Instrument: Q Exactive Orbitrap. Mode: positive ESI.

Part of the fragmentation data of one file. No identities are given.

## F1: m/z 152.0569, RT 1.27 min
strong (>30%): 152.0570 134.0602
medium (5-30%): 135.0303 110.0353 79.0186 56.9657 143.0340 128.0456 146.9966 125.0236
weak (<5%): 124.0760 79.0550 128.9862 106.0657 111.0447 97.0290 107.0130 65.0394 96.0812 109.0515 95.0498 69.0343
